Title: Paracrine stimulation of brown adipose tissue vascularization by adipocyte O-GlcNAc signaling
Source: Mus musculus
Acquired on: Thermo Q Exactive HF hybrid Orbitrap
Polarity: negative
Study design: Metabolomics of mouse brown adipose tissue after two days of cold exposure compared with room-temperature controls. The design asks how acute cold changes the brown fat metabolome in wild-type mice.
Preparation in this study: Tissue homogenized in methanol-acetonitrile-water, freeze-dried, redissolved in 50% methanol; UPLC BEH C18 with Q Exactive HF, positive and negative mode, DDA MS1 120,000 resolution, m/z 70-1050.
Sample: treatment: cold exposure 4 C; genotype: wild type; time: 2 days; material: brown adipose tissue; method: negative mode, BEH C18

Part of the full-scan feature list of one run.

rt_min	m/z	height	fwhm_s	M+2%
0.70	474.9645	1.0e5	2	-
0.70	365.9721	9.8e4	4	-
0.70	100.0404	9.5e4	3	-
0.70	400.0055	8.1e4	4	-
0.70	134.0473	7.6e4	4	-
0.70	142.0122	5.3e4	3	-
0.70	200.0330	3.2e5	3	-
0.70	254.9053	2.9e5	4	-
0.70	536.9433	2.8e5	2	-
0.70	254.9262	2.6e5	4	-
0.70	118.9308	2.5e5	4	-
0.70	239.0147	2.5e5	4	-
0.70	180.9310	1.8e5	6	-
0.70	228.0514	1.6e5	3	-
0.70	558.9264	1.6e5	2	-
0.70	292.9867	1.6e5	4	-
0.70	192.9981	1.5e5	5	-
0.70	320.0338	1.4e5	3	-
0.70	122.0248	1.3e5	12	-
0.70	626.9149	1.2e5	3	-
0.70	179.0074	1.1e5	2	-
0.70	92.0254	1.1e5	3	-
0.70	311.0495	1.1e5	2	-
0.70	281.0363	1.0e5	4	-
0.70	232.9442	8.8e4	5	-
0.70	433.9593	8.4e4	4	-
0.70	722.0965	8.2e4	2	-
0.70	402.0117	8.1e4	3	-
0.70	120.9278	7.4e4	7	-
0.70	136.0283	7.1e4	3	-
0.70	142.0509	7.0e4	7	-
0.70	501.9460	6.1e4	3	-
0.70	209.9662	5.9e4	3	-
0.71	238.9315	3.3e5	4	-
0.71	275.9558	3.0e5	4	-
0.71	252.0463	2.6e5	6	-
0.71	270.9000	2.6e5	6	-
0.71	264.0277	2.6e5	6	-
0.71	427.9047	2.5e5	4	-
0.71	322.8929	2.2e5	4	-
0.71	338.8877	1.8e5	5	-
0.71	395.9569	1.7e5	3	-
0.71	306.9189	1.6e5	3	-
0.71	351.0346	1.5e5	4	-
0.71	338.8668	1.4e5	5	-
0.71	308.9612	1.3e5	4	-
0.71	240.9287	1.2e5	4	-
0.71	349.0603	1.0e5	5	-
0.71	256.9026	9.9e4	4	-
0.71	511.8654	9.5e4	3	-
0.71	390.8802	9.2e4	4	-
0.71	152.0233	9.0e4	3	-
0.71	322.9138	8.6e4	3	-
0.71	316.0413	8.5e4	5	-
0.71	336.0077	8.2e4	5	-
0.71	308.9827	7.5e4	5	-
0.71	332.0152	7.5e4	6	-
0.71	487.0090	7.3e4	3	-
0.71	406.8750	7.2e4	4	-
0.71	340.8642	7.1e4	4	-
0.71	364.9981	6.9e4	4	-
0.71	403.9953	6.2e4	3	-
0.71	308.9159	5.4e4	3	-
0.71	419.9690	5.3e4	5	-
0.72	411.9307	3.3e5	4	-
0.72	359.9174	2.2e5	4	-
0.72	563.8800	1.7e5	3	-
0.72	495.8915	1.7e5	3	-
0.72	286.8739	1.6e5	4	-
0.72	354.8615	1.6e5	5	-
0.72	479.9178	1.5e5	3	-
0.72	270.8791	1.2e5	5	-
0.72	443.8784	1.1e5	3	-
0.72	218.9923	1.0e5	4	-
0.72	254.0256	8.9e4	5	-
0.72	460.9098	8.7e4	2	-
0.72	474.8412	8.1e4	3	-
0.72	422.8487	8.1e4	3	-
0.72	406.8542	7.8e4	5	-
0.72	433.0214	7.5e4	4	-
0.72	631.8681	7.2e4	3	-
0.72	224.0150	7.0e4	3	-
0.72	187.9967	6.6e4	4	-
0.72	422.8281	6.4e4	4	-
0.72	240.0100	6.2e4	2	-
0.72	360.9746	6.1e4	3	-
0.72	558.8032	6.1e4	2	-
0.72	349.0240	6.0e4	3	-
0.72	238.0233	6.0e4	5	-
0.72	287.0009	5.9e4	5	-
0.72	595.8275	5.9e4	2	-
0.72	240.9730	5.9e4	6	-
0.72	506.8099	4.7e4	4	-
0.72	392.9224	4.4e4	4	-
0.73	536.8830	3.5e5	5	-
0.73	224.9990	3.4e5	4	-
0.73	620.8466	3.3e5	5	-
0.73	452.9223	2.5e5	5	-
0.73	604.8709	1.6e5	5	-
0.73	365.0343	1.0e5	6	-
0.73	579.8541	9.3e4	3	-
0.73	146.1017	9.1e4	9	-
0.73	324.9568	8.7e4	4	-
0.73	520.9095	8.6e4	4	-
0.73	297.0467	8.5e4	5	-
0.73	772.7974	8.0e4	4	-
0.73	647.8420	7.8e4	4	-
0.73	722.7808	7.7e4	5	-
0.73	112.6545	7.7e4	4	-
0.73	113.3179	6.7e4	3	-
0.73	290.0368	6.6e4	5	-
0.73	234.9874	5.9e4	5	-
0.73	220.9654	5.2e4	7	-
0.73	381.0084	5.0e4	5	-
0.74	154.9739	3.3e5	3	-
0.74	704.8090	2.1e5	5	-
0.74	232.0049	1.9e5	7	-
0.74	380.8434	1.9e5	5	-
0.74	284.0183	1.6e5	11	-
0.74	788.7710	1.1e5	5	-
0.74	688.8353	1.1e5	5	-
0.74	738.7546	9.2e4	4	-
0.74	670.7653	8.0e4	4	-
0.74	149.0471	5.6e4	4	-
0.74	367.9800	5.5e4	4	-
0.74	352.0059	5.4e4	4	-
0.74	872.7330	5.2e4	3	-
0.74	100.9647	5.0e4	7	-
0.74	856.7583	4.9e4	4	-
0.74	176.0442	4.4e4	4	-
0.74	756.8236	4.3e4	4	-
0.74	83.2319	3.9e4	4	-
0.74	351.9818	3.7e4	3	-
0.74	840.7856	3.7e4	3	-
0.74	618.7531	3.5e4	4	-
0.74	544.9880	3.1e4	4	-
0.74	532.9560	3.0e4	3	-
0.74	372.9142	2.9e4	3	-
0.75	229.0594	2.9e5	8	-
0.75	152.9782	2.8e5	4	-
0.75	113.0667	2.6e5	5	-
0.75	720.7823	2.4e5	4	-
0.75	600.7794	2.1e5	5	-
0.75	668.7677	2.1e5	5	-
0.75	532.7912	1.7e5	5	-
0.75	168.9521	1.4e5	7	-
0.75	112.9905	1.0e5	7	-
0.75	820.7180	8.9e4	4	-
0.75	752.7322	8.6e4	5	-
0.75	602.7776	8.4e4	4	-
0.75	170.9478	7.5e4	5	-
0.75	393.0404	7.4e4	6	-
0.75	299.9922	5.9e4	4	-
0.75	477.0013	5.3e4	6	-
0.75	888.7067	4.6e4	4	-
0.75	464.8048	4.6e4	5	-
0.75	822.7164	4.0e4	3	-
0.75	686.7412	3.6e4	3	-
0.75	435.9670	3.6e4	4	-
0.75	626.7920	3.4e4	3	-
0.75	70.2283	3.0e4	5	-
0.75	87.2254	2.7e4	4	-
0.76	448.8306	3.3e5	5	-
0.76	366.8677	2.2e5	6	-
0.76	736.7563	1.7e5	5	-
0.76	804.7446	1.0e5	5	-
0.76	450.8287	1.0e5	4	-
0.76	112.9945	8.8e4	4	-
0.76	112.9639	8.1e4	5	-
0.76	684.7430	7.9e4	3	-
0.76	288.9527	5.4e4	4	-
0.76	214.9190	5.2e4	6	-
0.76	534.7896	4.9e4	3	-
0.76	616.7555	4.7e4	4	-
0.76	806.7428	4.3e4	3	-
0.76	278.0312	3.7e4	4	-
0.76	621.8506	3.4e4	2	-
0.76	472.8492	3.3e4	4	-
0.76	538.8203	2.7e4	2	-
0.77	298.8802	1.0e5	6	-
0.77	309.0790	9.6e4	8	-
0.77	286.0906	9.1e4	4	-
0.77	128.9626	8.1e4	5	-
0.77	304.9266	6.5e4	6	-
0.77	320.9006	5.5e4	5	-
0.77	382.8415	5.3e4	5	-
0.77	302.0645	4.8e4	4	-
0.77	377.0666	4.3e4	5	-
0.77	264.9424	4.2e4	5	-
0.77	341.0269	3.6e4	5	-
0.77	388.8880	3.5e4	5	-
0.77	404.8619	3.1e4	7	-
0.78	252.9131	3.9e4	7	-
0.79	325.0531	8.3e4	7	-
0.79	236.9394	5.2e4	7	-
0.80	257.0655	1.9e5	9	-
0.81	156.0780	4.8e4	14	-
0.81	362.0507	1.7e4	8	-
0.82	242.9432	3.0e4	8	-
0.82	290.1719	2.6e4	7	-
0.84	346.0730	2.2e4	8	-
0.84	333.1640	1.7e4	3	-
0.85	174.1015	2.8e4	12	-
0.86	269.1228	1.4e4	6	-
0.88	174.9561	2.6e5	9	-
0.88	122.0248	1.3e5	16	-
0.88	306.1166	3.8e4	5	-
0.88	365.1362	3.7e4	4	-
0.88	129.9758	1.9e4	9	-
0.88	228.0853	1.5e4	3	-
0.88	262.9684	1.4e4	5	-
0.89	201.0380	4.4e4	3	-
0.89	129.0195	3.6e4	28	-
0.89	185.0431	3.5e4	3	-
0.89	341.0998	2.1e4	7	-
0.89	274.1769	2.0e4	8	-
0.89	223.0335	1.7e4	4	-
0.89	187.1200	1.7e4	8	-
0.89	225.0992	1.6e4	8	-
0.89	282.0529	1.5e4	3	-
0.90	260.0570	6.6e4	3	-
0.90	239.1148	3.1e4	11	-
0.90	205.0352	2.6e4	5	-
0.90	319.0767	2.5e4	3	-
0.90	174.0020	2.3e4	3	-
0.90	253.0302	2.1e4	3	-
0.90	276.0310	2.1e4	3	-
0.90	191.0733	1.7e4	5	-
0.91	189.0576	1.4e5	5	-
0.91	142.9987	4.6e4	9	-
0.91	217.0888	4.0e4	4	-
0.91	233.0212	3.8e4	4	-
0.91	328.1070	3.0e4	3	-
0.91	188.0613	2.9e4	5	-
0.91	172.0252	1.9e4	6	-
0.92	75.0087	2.6e5	11	-
0.92	333.0938	7.9e4	3	-
0.92	361.1250	2.0e4	3	-
0.92	187.1088	1.9e4	9	-
0.93	173.0092	2.4e5	11	-
0.93	357.0550	1.2e5	6	-
0.93	392.1131	6.6e4	4	-
0.93	99.0088	3.0e4	18	-
0.94	265.0187	1.1e5	5	-
0.95	108.0204	5.5e4	5	-
0.95	244.1664	3.1e4	9	-
0.95	171.9470	2.0e4	5	-
0.95	133.0508	2.0e4	10	-
0.95	332.0961	1.8e4	8	-
0.96	152.0232	1.2e5	5	-
0.96	201.1357	9.8e4	10	-
0.96	245.0300	3.4e4	7	-
0.96	200.9653	2.6e4	9	-
0.98	136.0346	1.8e5	7	-
0.98	130.0874	1.6e5	19	-
0.99	382.1002	2.8e4	4	-
0.99	327.1785	1.5e4	5	-
1.00	210.0441	2.5e5	11	-
1.00	253.1304	4.1e4	5	-
1.00	270.0650	2.2e4	3	-
1.00	151.0178	2.1e4	8	-
1.00	181.0367	1.9e4	5	-
1.00	150.9922	1.8e4	9	-
1.01	346.0557	2.8e5	4	-
1.01	151.0223	9.9e4	8	-
1.01	288.0834	5.6e4	3	-
1.01	173.0932	5.5e4	4	-
1.01	135.0286	4.2e4	5	-
1.01	135.0278	4.2e4	4	-
1.01	73.0294	1.4e4	26	-
1.02	92.0254	1.7e5	5	-
1.02	135.0341	5.8e4	6	-
1.02	131.0715	3.2e4	8	-
1.02	208.9848	2.5e4	11	-
1.02	151.0595	2.4e4	4	-
1.02	220.0087	2.1e4	8	-
1.02	190.0180	1.9e4	5	-
1.02	109.0408	1.7e4	17	-
1.02	265.0440	1.4e4	5	-
1.02	205.0650	1.4e4	5	-
1.02	93.0346	1.4e4	6	-
1.03	136.0283	1.3e5	5	-
1.03	236.0036	1.0e5	9	-
1.03	424.1358	7.7e4	5	-
1.03	115.0037	5.4e4	20	-
1.03	309.0463	5.4e4	5	-
1.03	163.0401	4.4e4	5	-
1.03	423.0295	3.8e4	4	-
1.03	171.0080	3.0e4	5	-
1.03	100.9336	2.2e4	14	-
1.03	379.1006	2.2e4	4	-
1.03	293.0514	1.7e4	3	-
1.03	181.0639	1.5e4	4	-
1.03	119.0503	1.5e4	5	-
1.03	95.0251	1.3e4	22	-
1.04	152.0232	3.3e5	7	-
1.04	154.9986	3.1e5	5	-
1.04	370.1366	7.4e4	6	-
1.04	217.1192	6.1e4	5	-
1.04	325.1073	3.1e4	17	-
1.04	325.0204	3.0e4	6	-
1.04	219.0807	2.5e4	4	-
1.04	251.9774	2.4e4	12	-
1.04	362.0774	1.8e4	6	-
1.04	276.0405	1.6e4	6	-
1.04	154.0144	1.6e4	7	-
1.04	244.1300	1.4e4	4	-
1.04	195.0509	1.4e4	7	-
1.05	108.0204	1.8e5	5	-
1.05	214.0217	1.4e5	8	-
1.05	283.0681	1.0e5	4	-
1.05	223.0757	6.5e4	5	-
1.05	151.5404	2.3e4	4	-
1.05	150.5145	2.1e4	4	-
1.06	303.0593	6.0e4	6	-
1.06	250.9511	4.1e4	6	-
1.06	150.0183	2.0e4	5	-
1.07	325.0414	2.3e5	6	-
1.07	341.0153	1.2e5	6	-
1.07	144.0667	9.2e4	8	-
1.07	270.9847	1.8e4	5	-
1.07	258.1456	1.5e4	12	-
1.07	396.0989	1.4e4	8	-
1.08	174.9561	3.1e5	15	-
1.11	176.0387	1.5e5	4	-
1.11	395.0954	6.9e4	9	-
1.12	192.0336	3.6e4	10	-
1.12	181.0507	2.4e4	10	-
1.12	145.0507	2.4e4	15	-
1.12	151.0400	2.4e4	7	-
1.12	306.0514	2.1e4	5	-
1.12	258.1343	1.9e4	12	-
1.12	131.0935	1.4e4	12	-
1.13	115.0401	8.5e4	6	-
1.13	198.0748	6.2e4	11	-
1.13	130.0842	5.9e4	3	-
1.13	129.9868	3.8e4	5	-
1.13	132.0916	3.4e4	12	-
1.13	165.0194	3.3e4	17	-
1.13	214.0487	2.2e4	11	-
1.13	197.0316	1.9e4	18	-
1.13	420.1080	1.9e4	5	-
1.14	368.0768	7.9e4	6	-
1.14	200.0565	7.5e4	6	-
1.14	110.0248	6.6e4	4	-
1.14	370.9745	1.6e4	7	-
1.15	96.9696	1.9e5	5	-
1.15	111.0200	1.8e5	5	-
1.15	462.1725	7.1e4	5	-
1.15	374.1567	3.7e4	5	-
1.15	152.0353	2.7e4	7	-
1.15	94.0298	2.5e4	503	-
1.15	244.0592	2.3e4	6	-
1.15	341.0390	2.0e4	6	-
1.15	327.0235	1.9e4	7	-
1.15	311.0495	1.9e4	6	-
1.15	307.0550	1.4e4	6	-
1.16	101.0244	1.1e5	12	-
1.16	454.1133	6.1e4	6	-
1.16	231.1349	4.0e4	10	-
1.16	140.0354	2.4e4	7	-
1.16	333.0574	2.4e4	5	-
1.16	76.5158	1.7e4	6	-
1.17	116.9286	5.6e4	14	-
1.17	131.0844	2.3e4	12	-
1.18	260.0449	4.0e4	12	-
1.19	134.1096	8.0e4	12	-
1.21	191.0198	1.9e5	22	-
1.21	122.0248	1.2e5	2	-
1.22	146.9660	1.9e5	3	-
1.22	309.1124	4.7e4	13	-
1.24	126.0020	8.6e4	5	-
1.24	88.0404	7.1e4	18	-
1.24	166.0510	4.0e4	24	-
1.24	87.0087	3.8e4	9	-
1.24	254.0798	2.4e4	13	-
1.25	219.1066	1.3e5	20	-
1.25	169.9918	5.9e4	5	-
1.25	201.1245	2.9e4	11	-
1.25	130.0912	2.5e4	10	-
1.25	258.1820	1.6e4	24	-
1.26	75.0087	2.7e5	10	-
1.26	281.0987	7.7e4	15	-
1.26	237.0879	3.1e4	7	-
1.26	173.0820	2.9e4	7	-
1.26	129.9870	2.0e4	3	-
1.27	146.9661	2.3e5	19	-
1.27	128.0177	2.3e4	9	-
1.29	217.1192	2.3e4	17	-
1.30	122.0248	1.2e5	16	-
1.30	119.9470	2.0e4	30	-
1.31	88.9880	9.8e4	4	-
1.32	174.9561	3.4e5	13	-
1.34	112.9857	1.1e5	14	-
1.34	135.0313	4.7e4	3	-
1.34	75.0087	2.8e5	3	-
1.34	145.0507	1.7e4	8	-
1.35	124.0074	7.9e4	5	-
1.38	75.0087	3.1e5	5	-
1.38	88.9880	1.2e5	3	-
